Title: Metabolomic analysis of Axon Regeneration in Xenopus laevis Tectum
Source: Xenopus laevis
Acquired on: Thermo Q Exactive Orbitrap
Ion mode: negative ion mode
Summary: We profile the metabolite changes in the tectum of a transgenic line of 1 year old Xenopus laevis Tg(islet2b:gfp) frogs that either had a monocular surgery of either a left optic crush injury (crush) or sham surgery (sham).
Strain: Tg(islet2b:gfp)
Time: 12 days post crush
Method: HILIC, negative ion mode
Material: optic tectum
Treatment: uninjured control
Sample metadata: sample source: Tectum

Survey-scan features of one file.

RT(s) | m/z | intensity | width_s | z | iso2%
125 | 82.971 | 1.4e5 | 14 | - | -
125 | 381.160 | 1.0e5 | 7 | 1 | 31
125 | 205.839 | 6.1e4 | 10 | - | -
125 | 207.836 | 6.0e4 | 10 | - | -
125 | 191.000 | 5.3e4 | 8 | - | -
125 | 125.898 | 3.7e4 | 8 | 1 | -
125 | 248.961 | 2.9e4 | 5 | - | -
125 | 300.097 | 2.7e4 | 9 | - | -
125 | 209.833 | 2.2e4 | 10 | - | -
125 | 144.894 | 2.1e4 | 10 | - | -
125 | 169.833 | 1.8e4 | 17 | - | -
125 | 196.946 | 1.6e4 | 6 | - | -
125 | 102.956 | 1.5e4 | 5 | - | -
125 | 316.948 | 1.5e4 | 8 | - | -
125 | 98.906 | 1.4e4 | 9 | - | -
125 | 144.893 | 1.4e4 | 10 | - | -
125 | 146.965 | 1.4e4 | 5 | - | -
125 | 321.103 | 1.3e4 | 7 | - | -
125 | 336.859 | 1.1e4 | 8 | - | -
125 | 264.136 | 1.0e4 | 7 | - | -
125 | 174.864 | 1.0e4 | 8 | - | -
125 | 287.078 | 1.0e4 | 7 | - | -
125 | 146.907 | 9.9e3 | 7 | - | -
125 | 264.935 | 9.0e3 | 13 | - | -
125 | 100.904 | 8.5e3 | 8 | - | -
125 | 154.923 | 8.4e3 | 4 | - | -
125 | 384.936 | 8.2e3 | 8 | - | -
125 | 279.056 | 7.9e3 | 8 | - | -
125 | 170.943 | 7.9e3 | 5 | - | -
125 | 263.115 | 7.2e3 | 7 | - | -
125 | 118.930 | 7.1e3 | 9 | - | -
125 | 104.953 | 7.0e3 | 4 | - | -
125 | 119.946 | 7.0e3 | 7 | - | -
125 | 789.474 | 7.0e3 | 6 | - | -
125 | 408.179 | 6.8e3 | 10 | - | -
127 | 144.991 | 4.8e4 | 9 | - | -
128 | 214.135 | 1.9e5 | 8 | 1 | -
128 | 139.001 | 1.7e5 | 8 | - | -
128 | 391.189 | 1.2e5 | 8 | 1 | -
128 | 193.815 | 1.2e5 | 5 | - | -
128 | 386.075 | 9.8e4 | 8 | 1 | -
128 | 164.004 | 9.0e4 | 8 | - | -
128 | 159.869 | 8.8e4 | 6 | - | -
128 | 82.953 | 7.0e4 | 7 | - | -
128 | 105.959 | 6.4e4 | 8 | - | -
128 | 168.989 | 6.2e4 | 18 | - | -
128 | 172.083 | 6.2e4 | 7 | - | -
128 | 345.184 | 6.1e4 | 7 | - | -
128 | 178.880 | 5.8e4 | 6 | - | -
128 | 148.006 | 5.4e4 | 9 | - | -
128 | 328.128 | 4.5e4 | 8 | 1 | -
128 | 172.084 | 4.5e4 | 7 | - | -
128 | 194.988 | 4.4e4 | 30 | - | -
128 | 594.323 | 4.1e4 | 4 | 1 | -
128 | 138.005 | 4.1e4 | 5 | - | -
128 | 260.141 | 3.9e4 | 9 | 1 | -
128 | 224.803 | 3.6e4 | 8 | - | -
128 | 232.109 | 3.5e4 | 8 | - | -
128 | 257.819 | 3.4e4 | 4 | - | -
128 | 244.807 | 3.3e4 | 20 | - | -
128 | 156.056 | 3.3e4 | 4 | 1 | -
128 | 298.943 | 3.2e4 | 8 | - | -
128 | 118.004 | 3.2e4 | 6 | - | -
128 | 255.822 | 2.9e4 | 7 | - | -
128 | 206.012 | 2.8e4 | 10 | - | -
128 | 218.817 | 2.8e4 | 4 | - | -
128 | 336.078 | 2.7e4 | 30 | 1 | -
128 | 250.112 | 2.6e4 | 8 | 1 | -
128 | 246.125 | 2.6e4 | 8 | - | -
128 | 418.081 | 2.6e4 | 7 | 1 | -
128 | 294.982 | 2.5e4 | 30 | - | -
128 | 180.878 | 2.5e4 | 8 | - | -
128 | 112.982 | 2.5e4 | 8 | - | -
128 | 222.080 | 2.3e4 | 9 | - | -
128 | 314.113 | 2.3e4 | 8 | - | -
128 | 441.682 | 2.1e4 | 4 | - | -
128 | 201.122 | 2.1e4 | 7 | - | -
128 | 236.096 | 2.0e4 | 10 | - | -
128 | 220.814 | 1.9e4 | 9 | - | -
128 | 135.019 | 1.8e4 | 7 | - | -
128 | 226.801 | 1.8e4 | 7 | - | -
128 | 259.001 | 1.8e4 | 5 | - | -
128 | 439.685 | 1.7e4 | 4 | - | -
128 | 262.976 | 1.5e4 | 36 | - | -
128 | 121.003 | 1.4e4 | 9 | - | -
128 | 219.090 | 1.3e4 | 10 | - | -
128 | 368.084 | 1.2e4 | 6 | - | -
128 | 209.061 | 1.1e4 | 7 | - | -
128 | 259.816 | 1.1e4 | 4 | - | -
128 | 172.081 | 1.1e4 | 6 | - | -
128 | 419.221 | 1.1e4 | 8 | - | -
128 | 180.989 | 1.0e4 | 30 | - | -
128 | 318.087 | 9.9e3 | 7 | - | -
128 | 243.755 | 9.9e3 | 5 | - | -
128 | 162.902 | 9.7e3 | 9 | - | -
128 | 249.099 | 9.5e3 | 7 | - | -
128 | 443.679 | 9.3e3 | 4 | - | -
128 | 108.934 | 9.2e3 | 9 | - | -
128 | 172.080 | 9.1e3 | 7 | - | -
128 | 141.867 | 8.7e3 | 7 | - | -
128 | 241.758 | 8.2e3 | 9 | - | -
128 | 222.811 | 7.9e3 | 17 | - | -
128 | 498.280 | 7.8e3 | 8 | - | -
128 | 384.161 | 7.6e3 | 9 | - | -
128 | 165.902 | 7.5e3 | 9 | - | -
128 | 518.075 | 7.3e3 | 8 | - | -
128 | 437.688 | 7.2e3 | 6 | - | -
128 | 200.871 | 7.1e3 | 16 | - | -
128 | 131.989 | 7.0e3 | 7 | - | -
128 | 239.760 | 6.9e3 | 8 | - | -
128 | 308.172 | 6.6e3 | 10 | - | -
129 | 177.865 | 2.7e4 | 10 | - | -
129 | 265.148 | 1.5e4 | 19 | - | -
132 | 91.001 | 3.9e4 | 7 | - | -
132 | 102.956 | 1.7e4 | 6 | - | -
132 | 91.005 | 1.1e4 | 12 | - | -
133 | 178.977 | 1.7e5 | 5 | - | -
133 | 148.952 | 2.8e4 | 4 | - | -
134 | 134.861 | 1.0e4 | 3 | - | -
135 | 158.870 | 1.2e4 | 24 | - | -
136 | 186.103 | 1.7e5 | 3 | 1 | -
136 | 200.119 | 1.4e5 | 5 | - | -
136 | 164.835 | 1.2e5 | 4 | - | -
136 | 187.860 | 1.2e5 | 3 | - | -
136 | 138.859 | 1.1e5 | 5 | - | -
136 | 173.084 | 8.0e4 | 5 | 1 | -
136 | 68.994 | 6.1e4 | 7 | - | -
136 | 159.869 | 5.8e4 | 4 | - | -
136 | 191.000 | 3.8e4 | 10 | - | -
136 | 174.094 | 3.3e4 | 5 | - | -
136 | 156.056 | 2.9e4 | 4 | - | -
136 | 146.938 | 2.0e4 | 5 | - | -
136 | 392.193 | 1.9e4 | 4 | - | -
136 | 121.912 | 1.0e4 | 5 | - | -
136 | 220.100 | 7.4e3 | 7 | - | -
136 | 287.152 | 7.3e3 | 5 | - | -
136 | 484.264 | 6.7e3 | 6 | - | -
137 | 256.050 | 1.7e5 | 7 | 1 | 33
137 | 139.001 | 1.0e5 | 6 | - | -
137 | 193.815 | 7.1e4 | 8 | - | -
137 | 144.991 | 5.3e4 | 9 | - | -
137 | 178.880 | 3.4e4 | 5 | - | -
137 | 439.685 | 1.2e4 | 4 | - | -
137 | 203.799 | 1.2e4 | 7 | - | -
137 | 441.681 | 1.1e4 | 4 | - | -
137 | 180.813 | 6.7e3 | 12 | - | -
139 | 178.977 | 1.9e5 | 6 | 1 | -
139 | 352.073 | 3.7e4 | 5 | 1 | -
139 | 148.952 | 2.9e4 | 5 | - | -
139 | 84.989 | 1.9e4 | 6 | - | -
139 | 224.983 | 1.5e4 | 7 | - | -
139 | 248.973 | 1.1e4 | 5 | - | -
140 | 190.928 | 1.9e5 | 4 | - | -
140 | 82.953 | 1.8e5 | 5 | - | -
140 | 138.859 | 1.7e5 | 4 | - | -
140 | 107.993 | 1.1e5 | 4 | - | -
140 | 128.959 | 1.0e5 | 4 | - | -
140 | 139.001 | 1.0e5 | 3 | - | -
140 | 227.794 | 9.2e4 | 4 | - | -
140 | 207.837 | 8.8e4 | 4 | - | -
140 | 180.899 | 7.3e4 | 4 | - | -
140 | 170.870 | 6.7e4 | 4 | - | -
140 | 129.975 | 6.3e4 | 4 | - | -
140 | 248.961 | 3.8e4 | 4 | - | -
140 | 312.732 | 3.6e4 | 6 | - | -
140 | 189.931 | 3.2e4 | 4 | - | -
140 | 196.947 | 2.7e4 | 6 | - | -
140 | 118.014 | 2.6e4 | 6 | - | -
140 | 209.834 | 2.6e4 | 4 | - | -
140 | 182.896 | 2.1e4 | 4 | - | -
140 | 314.729 | 2.1e4 | 10 | - | -
140 | 146.965 | 2.1e4 | 4 | - | -
140 | 127.896 | 2.0e4 | 12 | - | -
140 | 105.018 | 2.0e4 | 5 | - | -
140 | 310.734 | 2.0e4 | 7 | - | -
140 | 258.916 | 1.6e4 | 6 | - | -
140 | 316.948 | 1.6e4 | 4 | - | -
140 | 229.791 | 1.3e4 | 9 | - | -
140 | 275.825 | 1.2e4 | 5 | - | -
140 | 232.764 | 1.1e4 | 4 | - | -
140 | 248.802 | 1.1e4 | 22 | - | -
140 | 188.933 | 1.1e4 | 8 | - | -
140 | 267.748 | 1.0e4 | 12 | - | -
140 | 273.828 | 7.7e3 | 7 | - | -
140 | 222.804 | 7.6e3 | 12 | - | -
140 | 87.718 | 7.2e3 | 4 | - | -
140 | 100.903 | 7.1e3 | 19 | - | -
140 | 212.834 | 6.4e3 | 7 | - | -
145 | 186.103 | 1.9e5 | 4 | 1 | -
145 | 136.861 | 1.8e5 | 5 | - | -
145 | 157.872 | 1.7e5 | 5 | - | -
145 | 164.835 | 1.7e5 | 5 | - | -
145 | 187.860 | 1.6e5 | 4 | - | -
145 | 82.971 | 1.2e5 | 21 | - | -
145 | 138.859 | 1.1e5 | 4 | - | -
145 | 190.928 | 9.8e4 | 4 | - | -
145 | 381.160 | 9.6e4 | 5 | 1 | 34
145 | 189.858 | 9.2e4 | 5 | - | -
145 | 305.964 | 7.3e4 | 5 | - | -
145 | 159.869 | 7.1e4 | 5 | - | -
145 | 205.839 | 6.3e4 | 5 | - | -
145 | 345.184 | 6.1e4 | 5 | 1 | -
145 | 307.961 | 6.0e4 | 5 | 1 | 36
145 | 207.836 | 5.8e4 | 5 | - | -
145 | 386.075 | 5.5e4 | 5 | 1 | -
145 | 148.006 | 5.4e4 | 5 | - | -
145 | 107.993 | 5.0e4 | 13 | - | -
145 | 158.846 | 4.3e4 | 5 | - | -
145 | 180.899 | 4.2e4 | 4 | - | -
145 | 232.109 | 3.7e4 | 5 | 1 | -
145 | 170.870 | 3.5e4 | 4 | - | -
145 | 328.128 | 3.4e4 | 5 | 1 | -
145 | 156.056 | 3.3e4 | 4 | - | -
145 | 246.125 | 3.1e4 | 5 | 1 | -
145 | 224.803 | 3.0e4 | 3 | - | -
145 | 191.000 | 2.8e4 | 5 | - | -
145 | 180.972 | 2.5e4 | 4 | - | -
145 | 250.112 | 2.5e4 | 5 | 1 | -
145 | 178.815 | 2.5e4 | 5 | - | -
145 | 300.097 | 2.5e4 | 5 | - | -
145 | 172.867 | 2.4e4 | 4 | - | -
145 | 186.001 | 2.4e4 | 5 | - | -
145 | 255.822 | 2.4e4 | 5 | - | -
145 | 314.113 | 2.4e4 | 5 | - | -
145 | 257.819 | 2.1e4 | 5 | - | -
145 | 231.071 | 2.0e4 | 5 | - | -
145 | 176.817 | 1.9e4 | 5 | - | -
145 | 129.975 | 1.9e4 | 4 | - | -
145 | 189.931 | 1.6e4 | 4 | - | -
145 | 146.938 | 1.5e4 | 4 | - | -
145 | 321.103 | 1.5e4 | 4 | - | -
145 | 219.090 | 1.5e4 | 6 | - | -
145 | 191.855 | 1.4e4 | 9 | - | -
145 | 173.094 | 1.4e4 | 4 | - | -
145 | 127.896 | 1.4e4 | 4 | - | -
145 | 248.961 | 1.3e4 | 4 | - | -
145 | 226.801 | 1.3e4 | 7 | - | -
145 | 144.893 | 1.3e4 | 5 | - | -
145 | 182.896 | 1.2e4 | 4 | - | -
145 | 287.078 | 1.2e4 | 4 | - | -
145 | 277.131 | 1.2e4 | 5 | - | -
145 | 433.236 | 1.2e4 | 5 | - | -
145 | 231.932 | 1.1e4 | 5 | - | -
145 | 209.061 | 1.0e4 | 5 | - | -
145 | 214.880 | 9.9e3 | 6 | - | -
145 | 287.152 | 9.7e3 | 6 | - | -
145 | 298.097 | 9.5e3 | 6 | - | -
145 | 264.136 | 9.4e3 | 5 | - | -
145 | 155.970 | 9.3e3 | 4 | - | -
145 | 105.018 | 8.7e3 | 4 | - | -
145 | 368.084 | 8.5e3 | 5 | - | -
145 | 249.099 | 8.3e3 | 7 | - | -
145 | 258.916 | 8.1e3 | 4 | - | -
145 | 146.907 | 8.1e3 | 4 | - | -
145 | 146.891 | 7.9e3 | 4 | - | -
145 | 238.093 | 7.8e3 | 4 | - | -
145 | 126.880 | 7.2e3 | 6 | - | -
145 | 156.877 | 7.2e3 | 4 | - | -
145 | 284.081 | 7.0e3 | 7 | - | -
145 | 238.858 | 6.9e3 | 7 | - | -
145 | 146.965 | 6.8e3 | 6 | - | -
145 | 222.811 | 6.7e3 | 5 | - | -
145 | 518.075 | 6.6e3 | 9 | - | -
145 | 263.115 | 6.4e3 | 5 | - | -
146 | 201.802 | 2.1e5 | 6 | 1 | 8
146 | 212.979 | 1.9e5 | 13 | - | -
146 | 165.000 | 1.7e5 | 6 | - | -
146 | 200.119 | 1.5e5 | 5 | 1 | -
146 | 391.189 | 1.1e5 | 5 | 1 | -
146 | 193.815 | 1.0e5 | 6 | - | -
146 | 157.870 | 9.9e4 | 5 | - | -
146 | 173.084 | 9.2e4 | 5 | 1 | -
146 | 68.994 | 7.1e4 | 4 | - | -
146 | 144.991 | 6.2e4 | 15 | - | -
146 | 178.880 | 4.7e4 | 4 | - | -
146 | 260.141 | 3.8e4 | 5 | 1 | -
146 | 194.988 | 3.7e4 | 8 | 1 | -
146 | 135.970 | 3.2e4 | 5 | - | -
146 | 118.004 | 2.1e4 | 6 | - | -
146 | 180.878 | 2.1e4 | 6 | - | -
146 | 206.012 | 2.0e4 | 6 | - | -
146 | 222.080 | 2.0e4 | 4 | - | -
146 | 441.682 | 2.0e4 | 5 | - | -
146 | 439.685 | 1.9e4 | 5 | - | -
146 | 138.005 | 1.9e4 | 6 | - | -
146 | 236.096 | 1.8e4 | 5 | - | -
146 | 110.999 | 1.7e4 | 6 | - | -
146 | 153.991 | 1.6e4 | 6 | - | -
146 | 166.832 | 1.5e4 | 4 | - | -
146 | 218.817 | 1.4e4 | 7 | - | -
146 | 443.679 | 1.3e4 | 7 | - | -
146 | 121.003 | 1.2e4 | 6 | - | -
146 | 185.865 | 8.8e3 | 9 | - | -
146 | 419.221 | 7.9e3 | 3 | - | -
146 | 121.912 | 7.7e3 | 4 | - | -
146 | 789.462 | 7.5e3 | 5 | - | -
146 | 438.244 | 7.4e3 | 6 | - | -
146 | 241.758 | 7.1e3 | 6 | - | -
146 | 318.087 | 7.1e3 | 6 | - | -
147 | 82.953 | 1.9e5 | 8 | - | -
147 | 437.688 | 9.4e3 | 6 | - | -
150 | 128.959 | 4.0e4 | 4 | - | -
150 | 170.870 | 3.0e4 | 4 | - | -
150 | 129.975 | 2.0e4 | 5 | - | -
150 | 105.018 | 1.7e4 | 4 | - | -
150 | 312.732 | 1.5e4 | 21 | - | -
150 | 189.931 | 1.5e4 | 4 | - | -
150 | 146.965 | 8.6e3 | 6 | - | -
150 | 248.973 | 8.3e3 | 13 | - | -
151 | 178.977 | 1.4e5 | 5 | 1 | -
151 | 352.073 | 3.3e4 | 5 | 1 | -
151 | 148.952 | 2.2e4 | 10 | - | -
153 | 68.994 | 5.7e4 | 7 | - | -
157 | 160.841 | 1.7e5 | 4 | 1 | -
157 | 200.119 | 7.8e4 | 4 | - | -
157 | 142.896 | 3.2e4 | 4 | - | -
157 | 172.083 | 3.0e4 | 6 | - | -
157 | 158.870 | 1.1e4 | 5 | - | -
158 | 144.991 | 5.1e4 | 10 | 1 | -
158 | 194.988 | 3.5e4 | 14 | - | -
159 | 201.802 | 2.0e5 | 6 | - | -
159 | 187.860 | 1.8e5 | 6 | - | -
159 | 136.861 | 1.7e5 | 6 | - | -
159 | 164.835 | 1.6e5 | 4 | - | -
159 | 165.000 | 1.3e5 | 6 | 1 | -
159 | 189.858 | 1.1e5 | 4 | - | -
159 | 391.189 | 1.1e5 | 5 | 1 | -
159 | 190.928 | 1.1e5 | 7 | - | -
159 | 138.859 | 1.0e5 | 4 | - | -
159 | 173.084 | 1.0e5 | 6 | 1 | -
159 | 193.815 | 9.2e4 | 6 | - | -
159 | 123.901 | 9.0e4 | 5 | - | -
159 | 381.160 | 7.2e4 | 5 | 1 | 25
159 | 139.001 | 6.2e4 | 6 | - | -
159 | 345.184 | 6.0e4 | 5 | 1 | -
159 | 159.869 | 6.0e4 | 6 | - | -
159 | 307.961 | 4.9e4 | 6 | - | -
159 | 180.899 | 4.5e4 | 4 | - | -
159 | 148.006 | 4.5e4 | 7 | - | -
159 | 305.963 | 4.5e4 | 7 | - | -
159 | 205.839 | 4.2e4 | 6 | - | -
159 | 386.075 | 4.1e4 | 7 | 1 | -
159 | 107.993 | 3.9e4 | 9 | - | -
159 | 178.880 | 3.8e4 | 7 | - | -
159 | 207.836 | 3.7e4 | 6 | - | -
159 | 232.109 | 3.6e4 | 7 | - | -
159 | 260.141 | 3.5e4 | 7 | - | -
159 | 158.846 | 3.4e4 | 5 | - | -
159 | 128.959 | 3.4e4 | 5 | - | -
159 | 227.794 | 3.3e4 | 7 | - | -
159 | 164.004 | 3.2e4 | 7 | - | -
159 | 246.125 | 3.2e4 | 6 | 1 | -
159 | 170.870 | 3.2e4 | 4 | - | -
159 | 135.970 | 3.1e4 | 7 | - | -
159 | 328.128 | 3.0e4 | 6 | 1 | -
159 | 125.899 | 3.0e4 | 7 | - | -
159 | 142.896 | 3.0e4 | 5 | - | -
159 | 178.815 | 2.6e4 | 5 | - | -
159 | 250.112 | 2.6e4 | 6 | - | -
159 | 201.122 | 2.6e4 | 5 | - | -
159 | 206.012 | 2.4e4 | 7 | - | -
159 | 172.867 | 2.3e4 | 4 | - | -
159 | 235.926 | 2.3e4 | 7 | - | -
159 | 594.323 | 2.1e4 | 5 | 1 | -
159 | 257.819 | 2.1e4 | 5 | - | -
159 | 191.000 | 2.1e4 | 7 | - | -
159 | 189.931 | 2.0e4 | 4 | - | -
159 | 222.080 | 2.0e4 | 6 | - | -
159 | 244.807 | 2.0e4 | 8 | - | -
159 | 146.938 | 1.9e4 | 5 | - | -
159 | 118.004 | 1.9e4 | 7 | - | -
159 | 180.972 | 1.9e4 | 5 | - | -
159 | 176.817 | 1.8e4 | 7 | - | -
159 | 300.097 | 1.8e4 | 7 | - | -
159 | 255.822 | 1.7e4 | 6 | - | -
159 | 236.096 | 1.7e4 | 7 | - | -
159 | 191.855 | 1.7e4 | 6 | - | -
159 | 309.959 | 1.7e4 | 8 | - | -
159 | 180.878 | 1.7e4 | 6 | - | -
159 | 298.097 | 1.6e4 | 5 | - | -
159 | 110.999 | 1.5e4 | 6 | - | -
159 | 138.005 | 1.5e4 | 6 | - | -
159 | 166.832 | 1.5e4 | 5 | - | -
159 | 182.896 | 1.5e4 | 5 | - | -
159 | 144.894 | 1.4e4 | 8 | - | -
159 | 203.799 | 1.3e4 | 6 | - | -
159 | 209.833 | 1.3e4 | 6 | - | -
159 | 231.932 | 1.3e4 | 5 | - | -
159 | 162.902 | 1.3e4 | 5 | - | -
159 | 219.091 | 1.3e4 | 6 | - | -
159 | 220.814 | 1.3e4 | 6 | - | -
159 | 129.975 | 1.3e4 | 4 | - | -
159 | 214.880 | 1.2e4 | 6 | - | -
159 | 231.071 | 1.2e4 | 5 | - | -
159 | 121.003 | 1.2e4 | 5 | - | -
159 | 270.065 | 1.1e4 | 6 | - | -
159 | 185.865 | 1.1e4 | 7 | - | -
159 | 264.136 | 1.1e4 | 6 | - | -
159 | 321.103 | 1.1e4 | 5 | - | -
159 | 248.961 | 1.1e4 | 5 | - | -
